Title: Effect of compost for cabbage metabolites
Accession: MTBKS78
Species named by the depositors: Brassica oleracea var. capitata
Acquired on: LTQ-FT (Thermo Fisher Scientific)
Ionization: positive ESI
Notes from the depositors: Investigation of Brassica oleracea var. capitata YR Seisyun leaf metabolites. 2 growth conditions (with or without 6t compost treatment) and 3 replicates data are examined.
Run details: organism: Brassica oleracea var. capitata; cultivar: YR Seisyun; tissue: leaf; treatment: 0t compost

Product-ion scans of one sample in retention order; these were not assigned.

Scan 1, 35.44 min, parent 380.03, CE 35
311.96[100.0]

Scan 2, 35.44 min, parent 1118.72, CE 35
621.58[100.0]
795.16[45.6]
892.23[34.2]
956.14[30.0]
1100.79[22.0]
886.38[18.0]
827.49[13.8]
602.04[9.5]

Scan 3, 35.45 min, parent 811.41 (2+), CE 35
737.05[100.0]
736.36[62.1]
680.10[59.5]
788.15[23.6]
1164.52[17.7]
1165.56[15.9]
722.69[15.3]
680.92[15.0]
666.52[12.9]
793.64[10.4]
1065.46[8.4]
1222.64[7.6]
665.84[7.5]
1221.64[7.4]
728.09[7.0]
788.91[6.4]
1066.44[5.9]
1166.59[5.8]
801.77[5.6]
994.42[5.2]
723.52[5.0]
792.98[4.6]

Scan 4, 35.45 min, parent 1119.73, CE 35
957.39[100.0]
1048.49[63.6]
818.49[57.1]
935.70[48.1]
805.31[34.6]
1075.87[34.0]
533.41[31.6]
764.01[31.6]
939.37[29.1]
836.60[23.6]
1070.34[22.6]
893.58[21.6]
810.61[18.7]
1083.46[15.8]
602.35[11.3]
795.40[9.9]
664.04[5.7]

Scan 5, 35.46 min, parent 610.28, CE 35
448.24[100.0]
397.24[96.5]
449.33[25.1]
398.21[24.2]
577.29[20.7]
195.16[16.4]
436.10[15.4]
365.28[12.2]
368.13[10.6]
578.27[8.1]
236.17[7.6]
366.30[4.3]
592.24[3.3]
437.24[3.1]
369.24[2.8]
591.29[2.7]
224.18[2.5]
434.17[2.5]
174.22[2.3]
336.25[2.1]

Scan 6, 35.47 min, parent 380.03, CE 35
311.95[100.0]

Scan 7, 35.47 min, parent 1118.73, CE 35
579.48[100.0]
664.77[75.9]
955.73[44.7]
1045.75[30.5]
667.31[17.6]

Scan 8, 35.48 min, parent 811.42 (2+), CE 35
736.62[100.0]
680.11[46.7]
737.44[18.7]
788.55[13.9]
1164.56[13.2]
722.65[12.8]
1165.58[10.9]
681.00[10.6]
666.12[10.3]
787.83[9.7]
794.05[7.6]
1065.51[6.9]
793.25[6.8]
801.82[5.3]
1221.51[5.1]
1222.60[4.9]
727.77[4.5]
723.49[3.7]
994.53[3.7]
1066.60[3.6]
1166.69[3.6]
308.22[3.2]

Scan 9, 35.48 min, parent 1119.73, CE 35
703.40[100.0]
957.19[45.7]
1041.89[41.4]
1054.91[38.7]
796.48[38.1]
818.56[29.1]
618.35[27.6]
648.50[25.7]
1075.67[21.4]
1101.85[19.9]
795.40[17.4]
665.63[16.8]
745.53[8.0]

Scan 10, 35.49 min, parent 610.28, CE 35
448.19[100.0]
397.25[95.1]
398.26[32.4]
449.29[23.9]
577.25[22.9]
195.11[14.5]
365.22[13.1]
368.20[12.3]
436.15[11.2]
578.31[7.7]
236.17[7.2]
366.31[6.1]
592.27[3.4]
437.31[2.9]
174.17[2.5]
224.22[2.3]
591.25[2.2]
369.27[2.2]
434.31[2.1]

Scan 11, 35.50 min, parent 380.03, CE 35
311.93[100.0]

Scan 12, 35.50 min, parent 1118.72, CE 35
938.32[100.0]
1037.71[78.9]
940.08[66.4]
666.57[35.0]
920.24[34.0]
1083.53[33.1]
956.60[22.8]
1100.91[22.7]
768.52[20.0]
1100.18[13.1]

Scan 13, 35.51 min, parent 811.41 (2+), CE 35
736.71[100.0]
680.16[49.0]
737.45[27.4]
788.71[17.0]
1165.55[13.4]
666.17[13.3]
722.75[12.7]
1164.57[12.0]
680.98[10.9]
793.97[9.5]
1222.60[6.8]
727.84[6.4]
788.01[6.4]
793.20[5.1]
1066.48[5.1]
1166.53[5.0]
1065.55[4.9]
1221.55[4.5]
666.92[4.3]
308.27[4.0]
723.56[3.5]
801.82[3.3]

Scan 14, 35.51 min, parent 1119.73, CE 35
863.15[100.0]
811.06[81.3]
1101.09[70.4]
1077.01[50.5]
488.07[49.2]
1019.13[47.8]
1062.08[47.6]
828.48[37.3]
1075.46[34.9]
1055.35[27.3]
357.38[24.1]
948.07[23.8]
957.36[23.7]
1012.47[21.3]
990.63[20.5]
759.28[15.8]
1101.71[15.8]

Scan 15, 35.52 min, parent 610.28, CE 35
448.23[100.0]
397.28[98.9]
449.22[28.0]
398.25[27.8]
577.30[23.1]
195.09[14.4]
436.11[13.4]
368.18[12.5]
365.28[11.3]
578.36[10.4]
236.20[6.9]
366.28[5.3]
174.13[3.7]
592.22[3.5]
437.30[3.0]
224.24[2.8]
369.27[2.4]
434.30[2.4]
336.22[2.3]
413.34[2.2]
354.30[2.2]

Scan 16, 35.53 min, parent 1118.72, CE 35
745.22[100.0]
870.69[62.2]
909.13[50.2]
1037.78[43.8]
1100.25[30.3]
652.53[24.7]
486.17[23.9]
1060.74[19.1]
1008.79[11.8]
792.44[6.8]
956.43[6.0]
1091.92[6.0]

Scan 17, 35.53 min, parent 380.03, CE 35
311.97[100.0]

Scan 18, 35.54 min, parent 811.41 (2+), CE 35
737.02[100.0]
680.48[43.0]
736.40[29.4]
722.87[19.9]
788.42[19.8]
666.34[19.0]
1165.56[16.6]
679.82[14.3]
1164.64[12.3]
793.26[7.5]
793.87[7.3]
1222.63[6.8]
728.11[6.3]
1066.49[5.7]
737.96[5.7]
1221.53[5.6]
1065.61[5.5]
1166.52[5.1]
801.98[4.5]
1223.74[3.3]
994.36[3.2]
995.46[3.0]

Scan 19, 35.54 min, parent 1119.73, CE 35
957.23[100.0]
394.07[75.5]
650.36[72.7]
748.43[69.7]
651.52[50.9]
569.29[49.4]
851.27[33.3]
1007.07[32.6]
819.73[31.5]
828.55[30.4]
1048.59[29.5]
896.07[18.8]
1055.72[16.2]
642.34[15.3]
795.14[14.6]
683.27[14.4]
954.48[8.7]
708.46[8.4]

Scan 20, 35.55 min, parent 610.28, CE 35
448.24[100.0]
397.22[99.2]
398.26[31.1]
449.28[25.1]
577.32[23.6]
195.08[15.5]
436.16[14.3]
365.23[11.1]
578.32[10.3]
368.16[10.1]
236.16[7.1]
366.30[4.4]
592.19[3.7]
224.17[3.1]
380.28[3.1]
437.21[3.1]
591.23[2.7]
434.25[2.6]
369.26[2.2]

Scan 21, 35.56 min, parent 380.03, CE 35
311.93[100.0]

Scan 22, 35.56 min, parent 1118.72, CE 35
648.52[100.0]
877.44[81.0]
1100.72[73.1]
808.86[72.8]
956.15[68.7]
987.74[65.1]
1005.49[63.2]
803.28[40.1]
694.50[31.4]
510.37[25.0]
724.07[20.5]
842.53[18.3]
735.45[17.7]

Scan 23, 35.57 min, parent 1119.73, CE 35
1091.54[100.0]
1008.77[88.4]
1092.89[83.7]
1101.54[76.6]
836.37[59.0]
890.81[53.3]
1060.89[47.8]
956.70[39.2]
870.95[31.3]
749.33[30.2]
921.50[27.8]
1055.40[27.1]
818.51[12.7]
795.38[11.9]
748.72[10.3]
939.35[8.8]
1075.62[8.0]

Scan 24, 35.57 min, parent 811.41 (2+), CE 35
736.68[100.0]
680.47[41.7]
737.47[24.8]
679.81[17.3]
1165.55[16.4]
788.26[15.7]
666.53[11.0]
1164.52[10.7]
722.67[9.8]
1065.51[7.1]
793.98[6.7]
793.22[6.4]
1222.63[5.7]
1066.54[5.4]
1221.54[4.9]
801.81[4.5]
727.83[4.2]
1166.55[4.0]
789.13[3.9]
665.75[3.8]
994.49[3.1]
995.51[2.5]

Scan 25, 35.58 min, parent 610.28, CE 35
397.29[100.0]
448.22[96.3]
449.29[27.4]
398.28[26.6]
577.29[23.7]
195.14[16.1]
436.18[14.1]
368.20[11.9]
578.29[11.1]
365.22[10.3]
236.23[7.7]
366.33[4.5]
437.28[4.4]
434.11[3.7]
592.39[3.7]
224.25[3.1]
435.55[2.9]
591.24[2.8]
174.25[2.6]
192.20[2.2]
348.25[2.1]
369.29[2.1]

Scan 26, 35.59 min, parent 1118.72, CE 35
810.91[100.0]
486.40[49.6]
835.85[40.1]
956.36[35.9]
504.08[32.2]
989.12[29.3]
1091.82[28.6]
881.24[24.1]
987.43[23.8]
518.43[14.6]
962.73[14.5]
894.68[11.2]
775.01[7.3]

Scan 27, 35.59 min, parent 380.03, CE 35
311.91[100.0]

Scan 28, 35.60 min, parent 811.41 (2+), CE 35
736.68[100.0]
680.15[50.6]
737.49[28.8]
788.18[15.3]
681.03[14.4]
1164.56[12.8]
1165.57[11.5]
666.55[11.4]
723.10[9.8]
793.62[9.2]
1222.67[7.2]
801.94[6.6]
1221.53[6.1]
1065.50[5.9]
788.96[5.6]
1066.46[5.5]
722.33[4.7]
1166.61[4.6]
727.76[4.5]
736.04[3.7]
995.51[3.5]
665.76[3.2]

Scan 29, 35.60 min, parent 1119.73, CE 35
796.62[100.0]
957.10[93.3]
750.14[42.6]
797.56[42.1]
819.39[34.8]
649.15[31.3]
1007.43[30.3]
910.34[28.9]
623.26[24.9]
833.61[22.9]
1035.45[21.7]
1100.97[13.0]
1092.50[11.2]
1017.51[10.0]

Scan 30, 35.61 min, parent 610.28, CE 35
397.22[100.0]
448.25[99.9]
398.25[27.0]
577.34[25.9]
449.24[20.9]
195.10[14.4]
436.15[14.3]
365.21[13.7]
368.17[11.4]
236.18[8.0]
578.39[7.6]
366.16[4.0]
592.31[3.4]
437.30[3.3]
174.23[3.0]
434.17[2.8]
369.25[2.6]
591.23[2.5]
224.18[2.4]
348.15[2.2]
380.25[2.2]
413.38[2.0]
